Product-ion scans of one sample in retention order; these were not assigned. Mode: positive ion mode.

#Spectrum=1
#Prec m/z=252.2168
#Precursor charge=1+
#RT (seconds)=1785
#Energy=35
m/z,RelativeIntensity
118.152,27
138.052,20
206.086,58
207.120,999
211.077,205
211.811,10
216.199,13
223.969,23
228.988,59
234.163,144
235.966,103
243.257,15

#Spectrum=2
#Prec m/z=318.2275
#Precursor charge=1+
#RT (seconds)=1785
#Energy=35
m/z,RelativeIntensity
95.065,57
101.049,30
107.091,30
109.140,45
123.125,102
139.127,26
155.061,60
159.026,90
179.129,26
214.949,199
247.293,36
254.905,733
272.974,999
276.942,96
282.977,38
295.176,37
300.175,84
301.013,76

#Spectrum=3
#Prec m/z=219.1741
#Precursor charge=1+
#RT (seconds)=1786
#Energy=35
m/z,RelativeIntensity
133.083,13
161.174,31
175.174,16
185.148,12
203.170,999

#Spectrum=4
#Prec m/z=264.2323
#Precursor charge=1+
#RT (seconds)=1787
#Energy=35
m/z,RelativeIntensity
219.205,999
220.272,80
245.217,10
247.175,16

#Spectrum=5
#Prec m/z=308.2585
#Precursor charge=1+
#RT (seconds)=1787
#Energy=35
m/z,RelativeIntensity
90.100,201
219.265,999
221.236,27
236.257,15
244.943,23
262.180,27
263.151,17
264.178,16
266.163,29
266.998,111
267.935,21
269.110,22
272.342,35
284.969,16
290.196,130
291.175,63
292.219,21
298.877,13

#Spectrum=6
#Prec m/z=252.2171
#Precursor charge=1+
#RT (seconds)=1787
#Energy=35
m/z,RelativeIntensity
123.066,16
135.072,13
155.027,10
189.211,19
207.091,999
208.150,22
210.164,16
210.972,160
222.192,12
223.832,34
229.030,22
234.156,89
235.777,56
236.893,17
250.287,12

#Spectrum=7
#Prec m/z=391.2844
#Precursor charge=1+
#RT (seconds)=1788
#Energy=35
m/z,RelativeIntensity
149.054,999
167.059,233
262.072,12
279.049,407
284.215,10
299.171,38
310.076,38
327.920,59
331.227,10
345.286,20
346.069,66
349.985,24
354.835,24
372.988,51
374.053,18

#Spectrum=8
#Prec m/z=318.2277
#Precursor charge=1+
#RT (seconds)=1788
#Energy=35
m/z,RelativeIntensity
109.040,33
112.928,35
123.046,132
137.152,98
141.171,40
155.067,33
159.051,78
179.071,54
214.929,212
237.006,69
239.189,33
255.010,611
272.228,78
272.989,999
277.066,143
282.912,37
300.033,91
300.720,128

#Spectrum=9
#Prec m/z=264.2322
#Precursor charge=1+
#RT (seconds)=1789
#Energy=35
m/z,RelativeIntensity
100.084,27
219.219,999
220.276,94
221.158,15
223.151,12
245.310,28
247.163,35
249.068,10

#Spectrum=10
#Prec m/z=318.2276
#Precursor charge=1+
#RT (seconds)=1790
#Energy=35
m/z,RelativeIntensity
95.014,33
123.160,173
140.939,68
154.973,41
158.994,84
177.089,84
184.807,32
197.108,49
214.972,223
221.027,34
237.141,90
255.122,667
273.056,999
277.056,124
282.878,116
300.099,120
301.098,116
309.180,36

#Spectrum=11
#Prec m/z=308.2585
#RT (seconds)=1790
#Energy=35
m/z,RelativeIntensity
89.981,194
170.174,35
219.248,999
245.214,58
251.130,50
252.180,39
255.176,67
262.229,80
263.320,64
266.047,68
267.102,355
267.940,43
284.971,124
288.110,36
290.232,821
291.227,304
292.145,47
299.035,93

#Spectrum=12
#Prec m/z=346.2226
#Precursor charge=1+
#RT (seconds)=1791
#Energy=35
m/z,RelativeIntensity
139.075,58
157.051,78
169.090,79
183.152,112
193.036,63
195.168,74
213.205,79
239.169,65
241.284,59
243.007,73
247.260,56
249.238,59
265.229,218
283.199,614
300.909,999
310.358,96
327.933,337
328.905,172

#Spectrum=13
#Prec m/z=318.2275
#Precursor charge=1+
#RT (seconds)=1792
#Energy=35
m/z,RelativeIntensity
100.997,27
109.020,28
123.125,66
137.032,60
141.078,39
155.147,25
156.844,32
159.009,88
179.180,80
214.900,211
237.036,41
255.150,625
272.957,999
276.907,123
282.141,30
282.946,32
300.313,157
301.218,79

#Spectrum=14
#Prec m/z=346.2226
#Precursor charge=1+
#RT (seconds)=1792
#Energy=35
m/z,RelativeIntensity
137.107,76
169.182,55
183.140,63
195.131,45
213.139,38
223.213,179
225.059,54
241.197,60
242.896,118
247.274,135
265.250,44
273.243,40
283.131,877
288.223,105
300.870,999
305.366,71
310.377,42
328.295,734

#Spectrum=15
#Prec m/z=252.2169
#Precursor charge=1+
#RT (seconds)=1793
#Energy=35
m/z,RelativeIntensity
108.864,20
123.047,29
135.013,14
136.135,12
159.019,11
186.141,20
188.027,20
191.972,12
196.209,15
207.043,999
208.078,18
210.919,187
229.065,34
234.017,179
235.081,31

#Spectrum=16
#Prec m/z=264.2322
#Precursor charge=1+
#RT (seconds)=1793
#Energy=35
m/z,RelativeIntensity
207.244,11
219.201,999
246.180,32
249.279,42

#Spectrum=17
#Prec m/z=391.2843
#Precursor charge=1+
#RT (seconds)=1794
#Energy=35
m/z,RelativeIntensity
149.057,999
150.058,61
166.952,204
259.853,71
260.727,175
278.948,371
297.979,92
299.055,83
309.298,69
327.095,231
328.198,72
329.104,68
344.235,47
345.141,135
347.117,51
372.095,104
373.116,86
374.135,43

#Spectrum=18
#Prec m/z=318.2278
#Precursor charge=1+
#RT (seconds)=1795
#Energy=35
m/z,RelativeIntensity
109.006,40
123.067,58
137.173,71
139.156,29
141.032,40
159.194,38
161.092,37
179.162,80
196.954,37
215.015,138
219.259,40
236.259,33
237.038,70
255.078,404
272.803,999
276.932,57
300.318,196
301.133,72

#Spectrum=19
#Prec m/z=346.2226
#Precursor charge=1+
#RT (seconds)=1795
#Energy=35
m/z,RelativeIntensity
155.058,29
171.073,41
173.130,34
183.032,95
223.187,31
241.200,205
246.124,30
265.044,138
267.228,34
283.003,999
287.077,58
291.344,27
301.035,704
302.059,28
310.212,113
326.059,35
328.279,309
329.190,138

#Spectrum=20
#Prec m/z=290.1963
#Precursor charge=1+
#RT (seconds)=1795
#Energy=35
m/z,RelativeIntensity
127.104,112
169.054,213
173.036,104
185.052,82
195.222,110
205.112,72
212.264,74
227.222,415
230.184,123
237.263,160
244.850,305
247.151,63
249.044,581
250.006,66
255.252,194
266.950,186
273.295,999
274.890,88

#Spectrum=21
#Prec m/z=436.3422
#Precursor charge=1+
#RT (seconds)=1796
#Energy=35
m/z,RelativeIntensity
149.036,34
169.031,35
170.961,22
179.226,35
215.231,18
258.819,21
298.919,20
327.250,28
337.263,50
355.171,219
372.952,184
390.434,233
391.139,999
393.864,18
398.037,34
400.042,22
417.506,21
418.247,48

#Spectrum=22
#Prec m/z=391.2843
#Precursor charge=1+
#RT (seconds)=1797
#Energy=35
m/z,RelativeIntensity
149.083,999
150.043,53
167.057,256
278.955,375
279.974,37
298.134,77
299.012,60
309.220,38
326.407,63
327.111,195
328.234,72
329.070,56
344.954,202
346.121,71
347.137,57
371.993,68
373.011,124
374.160,48

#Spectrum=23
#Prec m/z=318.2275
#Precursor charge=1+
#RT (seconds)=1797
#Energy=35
m/z,RelativeIntensity
97.097,58
109.052,65
141.089,47
159.014,95
183.195,49
213.119,82
215.037,229
237.051,128
241.280,37
255.010,838
272.288,117
272.912,999
276.963,84
282.240,43
283.128,76
297.952,38
300.248,155
301.063,136

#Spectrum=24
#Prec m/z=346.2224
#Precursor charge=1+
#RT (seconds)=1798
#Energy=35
m/z,RelativeIntensity
123.030,54
151.042,58
169.193,147
182.821,46
185.118,45
187.007,53
207.110,72
211.083,52
213.192,51
223.188,50
241.103,109
254.912,70
265.042,155
283.115,999
300.840,980
305.019,55
326.340,47
327.991,361

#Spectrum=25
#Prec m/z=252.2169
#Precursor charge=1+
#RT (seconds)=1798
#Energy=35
m/z,RelativeIntensity
98.125,25
123.094,14
125.064,25
133.097,20
154.199,22
174.168,21
175.155,18
175.835,16
190.118,30
192.066,25
207.086,999
208.035,36
210.067,18
211.023,170
228.952,56
234.078,143
236.169,63
236.871,29

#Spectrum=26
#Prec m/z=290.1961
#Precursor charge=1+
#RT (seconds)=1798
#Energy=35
m/z,RelativeIntensity
113.084,209
127.120,161
155.047,89
170.957,167
172.090,129
202.114,61
208.982,81
226.820,999
244.888,606
245.959,93
249.098,332
254.306,78
255.197,143
270.029,223
272.330,769
273.176,561
276.276,62
281.037,106

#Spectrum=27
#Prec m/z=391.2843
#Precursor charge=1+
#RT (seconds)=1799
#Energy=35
m/z,RelativeIntensity
149.094,999
150.145,54
167.021,253
260.209,166
260.870,84
278.904,352
296.947,57
297.967,77
298.995,52
309.025,82
327.030,215
328.387,80
345.116,90
346.034,54
346.979,65
372.147,77
373.019,97
374.104,42

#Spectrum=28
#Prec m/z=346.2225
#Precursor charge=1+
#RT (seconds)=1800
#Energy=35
m/z,RelativeIntensity
164.994,43
169.127,77
194.896,41
209.179,36
226.814,58
231.760,41
236.934,75
241.180,77
243.010,145
247.007,75
275.332,63
282.921,999
285.930,42
301.043,869
304.264,49
305.014,35
310.170,57
328.289,190

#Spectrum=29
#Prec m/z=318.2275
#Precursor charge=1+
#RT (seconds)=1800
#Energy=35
m/z,RelativeIntensity
95.058,54
97.130,97
109.051,43
137.121,106
141.086,29
154.958,39
156.908,55
159.008,132
215.000,246
236.950,139
254.948,999
272.270,389
272.974,788
276.894,136
282.319,43
294.803,80
300.170,155
301.066,211

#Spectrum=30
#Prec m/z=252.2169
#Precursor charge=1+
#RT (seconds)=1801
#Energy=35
m/z,RelativeIntensity
124.137,10
135.102,16
136.124,20
154.100,20
157.064,22
178.104,25
206.170,46
207.216,999
209.170,15
209.988,46
211.025,167
216.274,13
224.055,21
234.115,154
237.198,11
238.205,13
243.277,17
244.172,22

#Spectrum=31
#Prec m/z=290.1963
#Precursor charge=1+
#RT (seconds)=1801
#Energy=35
m/z,RelativeIntensity
145.073,79
169.045,223
188.228,81
196.939,55
202.937,98
214.253,101
230.209,56
234.921,56
244.060,246
244.922,706
246.000,239
248.829,969
254.246,71
270.168,54
272.138,782
273.119,999
277.216,60
281.751,344

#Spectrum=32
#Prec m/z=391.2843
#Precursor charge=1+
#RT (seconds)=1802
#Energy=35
m/z,RelativeIntensity
123.077,52
149.026,999
150.055,71
167.055,218
259.869,42
278.953,390
298.109,80
299.101,40
309.104,79
327.139,216
328.300,93
329.132,64
345.081,157
346.037,41
347.135,59
371.910,69
373.014,87
374.124,74

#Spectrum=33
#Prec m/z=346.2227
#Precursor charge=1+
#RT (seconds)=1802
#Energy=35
m/z,RelativeIntensity
109.127,65
125.033,51
141.163,74
169.166,74
183.085,126
201.092,56
235.030,67
239.083,45
254.814,113
265.000,69
269.139,67
283.186,999
300.069,109
301.082,708
307.767,66
310.139,141
328.064,380
329.203,136

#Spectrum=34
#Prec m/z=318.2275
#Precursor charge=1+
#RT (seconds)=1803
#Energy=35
m/z,RelativeIntensity
109.102,54
123.110,121
137.110,149
159.115,39
179.056,69
197.081,31
201.155,31
214.960,226
219.231,42
232.833,30
237.005,150
255.000,713
272.169,85
272.981,999
276.973,181
295.149,34
300.354,271
301.182,123

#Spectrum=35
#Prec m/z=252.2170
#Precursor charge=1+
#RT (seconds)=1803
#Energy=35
m/z,RelativeIntensity
101.072,10
154.133,17
192.172,24
199.064,12
207.089,999
208.237,27
209.949,17
211.092,267
214.017,43
223.899,66
229.118,39
234.164,171
235.247,13
236.150,51
237.226,16

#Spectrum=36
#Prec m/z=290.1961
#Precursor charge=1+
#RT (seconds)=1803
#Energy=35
m/z,RelativeIntensity
109.139,42
127.133,75
146.172,71
167.031,135
171.048,161
178.088,48
206.085,37
213.140,82
218.020,40
227.150,642
231.082,70
245.081,999
248.214,145
248.948,286
257.781,51
272.161,450
273.077,590
286.268,46

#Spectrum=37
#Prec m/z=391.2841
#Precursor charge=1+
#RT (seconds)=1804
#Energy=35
m/z,RelativeIntensity
123.099,28
149.101,999
150.110,40
167.007,187
259.928,77
278.896,336
297.225,53
297.968,47
298.943,68
309.065,64
311.020,36
326.959,301
328.267,63
329.114,54
345.016,200
346.052,43
347.035,77
373.182,46

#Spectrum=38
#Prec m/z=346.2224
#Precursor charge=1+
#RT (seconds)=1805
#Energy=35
m/z,RelativeIntensity
109.107,76
127.145,72
171.124,63
209.045,60
223.209,76
239.298,159
241.091,241
242.990,108
254.957,227
269.091,69
282.880,896
286.251,65
300.037,196
301.027,999
305.043,80
311.243,104
328.267,541
329.161,106

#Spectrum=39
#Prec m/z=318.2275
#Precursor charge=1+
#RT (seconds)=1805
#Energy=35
m/z,RelativeIntensity
123.137,54
137.103,147
153.018,20
155.189,33
158.939,36
177.201,32
179.159,79
215.014,141
219.132,33
237.103,64
253.790,41
254.932,590
272.874,999
277.038,85
283.074,22
290.328,29
300.012,106
301.043,164

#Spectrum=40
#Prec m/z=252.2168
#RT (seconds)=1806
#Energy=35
m/z,RelativeIntensity
124.958,17
132.995,16
134.089,27
155.131,14
176.203,36
189.096,22
206.047,39
207.199,999
208.045,32
209.963,16
211.076,136
225.134,14
233.128,38
234.234,139
235.157,26
236.185,16
237.161,21
242.762,14

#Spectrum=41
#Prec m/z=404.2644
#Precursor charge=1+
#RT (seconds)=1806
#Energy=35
m/z,RelativeIntensity
139.050,43
169.221,64
181.157,29
195.118,51
223.241,35
241.299,29
299.185,48
300.884,60
307.366,42
313.001,34
323.195,282
330.365,54
341.070,999
358.162,107
359.095,390
382.664,34
386.254,150
387.195,36

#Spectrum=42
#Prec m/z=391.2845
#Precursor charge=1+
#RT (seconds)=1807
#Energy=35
m/z,RelativeIntensity
149.019,999
150.087,72
167.001,249
260.120,81
260.734,133
278.896,405
297.984,93
298.982,85
309.172,80
326.406,59
327.139,194
329.311,52
345.052,183
346.975,77
349.702,54
372.000,57
373.032,141
374.097,71

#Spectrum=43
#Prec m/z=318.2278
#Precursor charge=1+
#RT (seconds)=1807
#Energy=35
m/z,RelativeIntensity
99.009,62
109.098,59
123.100,141
137.165,105
153.097,63
159.108,105
182.922,70
213.165,65
215.138,238
237.010,83
247.304,61
255.141,990
258.072,65
273.048,999
276.870,187
283.054,127
300.116,365
301.025,160

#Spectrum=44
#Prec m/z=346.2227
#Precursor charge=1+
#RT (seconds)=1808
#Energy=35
m/z,RelativeIntensity
136.977,35
141.038,43
154.898,37
211.249,47
213.098,49
221.076,54
229.099,43
241.160,33
242.848,84
253.072,41
255.092,33
265.245,64
283.090,999
300.948,671
303.209,61
326.118,84
328.155,477
329.135,108

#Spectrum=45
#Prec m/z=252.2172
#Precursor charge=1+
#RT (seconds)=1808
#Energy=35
m/z,RelativeIntensity
118.039,24
190.223,23
192.229,24
194.154,18
196.019,30
205.209,17
207.057,999
207.871,23
209.160,45
209.992,33
211.060,143
220.087,21
224.029,28
226.079,30
228.955,108
234.029,139
236.208,25
238.144,16

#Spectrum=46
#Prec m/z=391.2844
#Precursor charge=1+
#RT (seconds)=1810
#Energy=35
m/z,RelativeIntensity
123.144,41
149.052,999
150.069,52
166.975,241
278.951,442
296.949,33
297.907,101
298.951,66
309.156,75
326.926,266
328.076,60
329.090,80
345.043,186
346.102,40
346.978,68
372.149,98
373.151,85
374.177,41

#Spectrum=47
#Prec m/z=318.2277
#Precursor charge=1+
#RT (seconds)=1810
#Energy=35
m/z,RelativeIntensity
97.074,91
99.120,44
109.007,48
123.104,129
136.993,112
159.093,123
177.010,48
179.085,76
197.193,48
213.101,56
214.889,284
237.077,108
248.174,53
255.060,666
272.898,999
277.083,147
300.188,224
300.851,98

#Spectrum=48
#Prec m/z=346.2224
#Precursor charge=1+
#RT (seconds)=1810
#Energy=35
m/z,RelativeIntensity
111.063,51
112.898,48
117.143,47
165.203,108
205.157,58
225.096,45
233.297,130
240.992,141
254.841,124
264.760,86
283.002,999
285.806,41
299.116,40
301.180,624
305.380,56
325.902,42
328.117,461
328.809,138

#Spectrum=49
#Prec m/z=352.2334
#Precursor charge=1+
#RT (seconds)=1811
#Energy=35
m/z,RelativeIntensity
100.867,104
113.089,144
131.090,286
139.120,78
145.114,63
153.193,72
163.156,99
182.145,68
196.104,90
231.033,78
279.035,90
288.317,387
289.109,597
306.351,250
310.868,354
315.995,115
334.174,999
335.052,151

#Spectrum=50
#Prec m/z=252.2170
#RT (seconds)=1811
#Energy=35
m/z,RelativeIntensity
109.960,16
118.001,30
135.952,24
139.852,20
175.936,21
189.071,20
196.235,33
207.254,999
208.151,25
210.238,86
211.041,169
222.984,16
227.937,18
229.051,38
234.165,168
235.198,29
236.169,35
246.861,22

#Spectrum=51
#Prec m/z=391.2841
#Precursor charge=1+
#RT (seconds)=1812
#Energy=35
m/z,RelativeIntensity
149.043,999
150.141,54
166.987,194
260.040,91
278.991,319
296.966,41
297.997,88
298.979,85
309.173,71
327.025,183
328.358,73
329.086,60
344.793,180
346.017,37
347.062,65
372.200,80
373.163,92
374.287,47

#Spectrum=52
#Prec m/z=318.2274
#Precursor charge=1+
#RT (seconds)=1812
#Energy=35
m/z,RelativeIntensity
123.103,111
141.144,85
155.074,133
159.110,48
213.067,35
214.938,138
236.999,176
239.004,65
255.045,514
258.273,48
272.863,999
276.978,214
282.355,60
283.127,61
295.157,26
300.257,242
301.127,155
308.707,35

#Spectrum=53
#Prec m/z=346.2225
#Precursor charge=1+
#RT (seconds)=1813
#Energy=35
m/z,RelativeIntensity
173.173,82
181.159,66
183.034,65
198.112,52
226.887,51
241.145,91
242.824,86
247.266,46
265.195,107
283.102,999
300.956,766
310.246,112
311.124,151
314.376,46
317.275,70
328.073,438
329.072,93
330.878,46

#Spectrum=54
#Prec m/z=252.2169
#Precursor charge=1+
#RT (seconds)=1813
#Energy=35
m/z,RelativeIntensity
114.033,17
118.047,35
140.178,20
160.136,18
176.192,12
189.065,16
193.999,16
207.140,999
208.215,20
211.109,226
213.089,37
222.116,23
224.074,24
229.012,79
232.076,12
234.217,189
235.880,32
237.117,92

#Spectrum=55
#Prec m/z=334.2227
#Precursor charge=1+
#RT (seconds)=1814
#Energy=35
m/z,RelativeIntensity
110.969,97
113.134,559
116.021,144
123.166,167
186.774,341
211.134,106
213.149,146
229.283,122
230.991,143
253.123,183
271.236,524
289.156,999
293.114,199
294.098,137
298.087,178
299.033,182
316.127,829
317.041,124

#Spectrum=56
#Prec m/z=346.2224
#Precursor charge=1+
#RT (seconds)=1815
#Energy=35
m/z,RelativeIntensity
123.116,97
169.012,81
183.040,164
193.228,67
202.855,84
224.894,149
241.255,113
242.924,68
255.079,88
265.022,91
281.923,157
283.079,970
299.888,79
300.891,999
326.685,71
328.188,287
329.201,75
337.672,74

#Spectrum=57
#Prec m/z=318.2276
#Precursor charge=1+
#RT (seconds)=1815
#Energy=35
m/z,RelativeIntensity
111.113,42
123.043,116
137.142,124
157.031,36
158.920,80
179.144,125
197.156,82
214.020,44
215.139,281
237.029,59
241.133,85
254.989,999
273.108,958
276.959,217
282.266,96
290.326,43
300.076,289
301.023,229

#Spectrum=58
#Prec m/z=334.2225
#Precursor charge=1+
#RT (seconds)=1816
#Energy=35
m/z,RelativeIntensity
113.150,361
115.080,90
123.135,174
157.053,99
166.016,119
168.982,125
170.995,135
183.184,79
186.961,309
190.204,187
269.771,118
270.975,999
288.034,115
288.947,803
290.212,88
292.902,141
293.816,156
316.086,517

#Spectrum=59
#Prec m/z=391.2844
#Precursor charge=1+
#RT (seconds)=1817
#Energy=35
m/z,RelativeIntensity
123.127,45
149.009,999
150.053,48
167.084,249
260.107,145
260.735,113
278.958,435
297.241,51
298.230,143
299.073,44
326.904,260
328.956,93
345.009,175
347.082,43
349.949,46
371.930,80
373.088,117
374.159,67

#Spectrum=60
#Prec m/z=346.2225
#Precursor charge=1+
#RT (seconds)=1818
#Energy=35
m/z,RelativeIntensity
109.082,52
169.210,66
241.291,77
255.023,65
265.034,149
267.035,79
275.145,49
283.025,999
299.879,60
301.001,515
301.891,81
310.227,88
311.250,85
314.107,51
325.100,55
328.033,395
328.934,288
337.686,51

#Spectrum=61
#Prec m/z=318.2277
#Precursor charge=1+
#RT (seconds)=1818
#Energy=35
m/z,RelativeIntensity
109.099,39
123.048,102
137.126,143
141.182,46
157.025,64
179.028,94
215.160,88
237.073,201
238.952,112
241.054,38
254.842,999
256.310,53
272.151,161
273.063,953
276.786,111
282.284,71
300.172,509
301.034,137

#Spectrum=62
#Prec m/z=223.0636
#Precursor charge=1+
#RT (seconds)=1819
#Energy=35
m/z,RelativeIntensity
149.174,13
183.048,34
183.974,77
195.116,11
207.095,64
209.091,999
211.103,118

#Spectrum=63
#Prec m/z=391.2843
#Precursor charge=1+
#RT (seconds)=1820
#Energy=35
m/z,RelativeIntensity
149.045,999
150.142,62
167.024,266
278.995,434
297.064,68
297.994,108
299.036,108
309.192,45
326.967,232
328.053,90
329.256,51
344.396,57
345.001,132
345.921,83
346.923,69
372.346,173
373.197,71
374.124,74

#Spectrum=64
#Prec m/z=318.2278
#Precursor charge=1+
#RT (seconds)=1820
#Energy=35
m/z,RelativeIntensity
97.013,73
101.028,30
137.135,82
156.998,27
158.972,128
215.010,207
218.980,39
237.030,130
239.162,49
254.108,39
255.119,739
272.934,999
274.309,30
276.827,170
281.998,27
300.005,208
301.041,254
302.815,29

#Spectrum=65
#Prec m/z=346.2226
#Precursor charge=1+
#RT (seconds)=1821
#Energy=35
m/z,RelativeIntensity
130.004,53
141.144,53
155.004,57
169.172,173
183.138,63
185.012,73
221.992,49
225.278,133
237.231,82
241.202,117
265.006,124
283.004,999
300.343,210
301.019,882
304.759,156
328.024,325
329.013,294
337.347,73

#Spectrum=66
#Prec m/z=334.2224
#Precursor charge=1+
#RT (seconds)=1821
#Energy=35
m/z,RelativeIntensity
100.955,86
111.043,142
112.975,280
153.048,198
169.152,75
170.974,107
186.976,134
230.774,158
253.234,96
256.870,201
270.934,999
288.858,762
293.047,104
299.328,94
302.154,77
306.195,90
316.154,815
317.014,101

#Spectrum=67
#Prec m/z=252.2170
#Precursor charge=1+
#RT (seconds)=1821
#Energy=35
m/z,RelativeIntensity
93.949,51
116.961,133
123.158,110
137.105,63
139.964,72
170.016,57
175.100,187
176.032,52
192.107,103
194.032,242
207.945,154
211.084,999
216.088,239
223.754,71
229.049,214
229.999,85
234.098,788
243.058,89

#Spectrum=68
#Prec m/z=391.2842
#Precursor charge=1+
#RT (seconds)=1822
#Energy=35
m/z,RelativeIntensity
123.114,44
149.147,999
150.016,39
167.047,279
268.945,36
278.877,376
297.055,39
298.031,78
299.049,101
309.128,45
327.136,176
328.385,87
345.160,132
346.052,51
347.077,38
372.239,103
373.098,51
374.150,69

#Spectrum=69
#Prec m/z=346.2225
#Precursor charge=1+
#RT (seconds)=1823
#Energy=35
m/z,RelativeIntensity
111.044,116
123.103,78
141.080,60
183.121,132
221.107,48
223.078,115
240.917,42
254.843,120
265.269,149
281.925,58
283.226,759
297.199,63
300.997,999
305.074,125
310.361,43
323.116,45
328.035,343
328.986,113

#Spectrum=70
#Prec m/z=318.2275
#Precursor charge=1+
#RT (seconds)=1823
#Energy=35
m/z,RelativeIntensity
97.032,75
113.063,36
123.128,68
125.150,33
137.150,128
141.090,85
159.168,48
178.934,64
214.959,197
237.139,140
254.954,724
272.915,999
276.879,117
278.067,29
283.061,66
300.038,174
300.950,231
302.237,43

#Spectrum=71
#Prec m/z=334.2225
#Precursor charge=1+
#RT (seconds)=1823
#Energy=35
m/z,RelativeIntensity
97.080,96
112.969,361
123.163,178
137.149,115
139.078,104
157.037,139
179.158,87
187.035,122
222.082,72
227.034,72
253.041,128
270.991,999
288.289,396
289.142,639
292.955,145
303.968,78
316.055,388
317.060,138

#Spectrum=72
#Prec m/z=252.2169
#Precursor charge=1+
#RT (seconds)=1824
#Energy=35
m/z,RelativeIntensity
150.183,20
152.087,22
170.131,24
175.856,48
181.902,26
188.223,57
189.243,32
206.219,66
207.189,999
210.115,63
211.040,273
216.275,81
229.101,129
234.147,292
235.117,36
236.066,133
239.096,19
240.214,44

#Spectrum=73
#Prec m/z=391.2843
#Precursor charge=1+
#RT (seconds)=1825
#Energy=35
m/z,RelativeIntensity
149.076,999
150.123,59
167.018,240
260.058,67
260.743,108
278.946,286
296.930,61
297.974,95
299.009,68
309.139,120
326.905,219
328.019,81
328.952,85
344.995,185
348.878,34
372.207,84
373.177,50
374.280,64

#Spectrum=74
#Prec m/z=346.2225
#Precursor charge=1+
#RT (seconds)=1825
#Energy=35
m/z,RelativeIntensity
109.035,51
123.149,60
154.823,62
169.125,53
201.166,74
225.166,67
229.002,51
242.950,108
264.837,220
270.225,54
283.035,999
284.276,107
301.186,726
305.062,56
318.308,47
325.077,67
328.142,408
329.234,123

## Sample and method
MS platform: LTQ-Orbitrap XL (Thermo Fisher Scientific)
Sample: blank or medium control
Dataset: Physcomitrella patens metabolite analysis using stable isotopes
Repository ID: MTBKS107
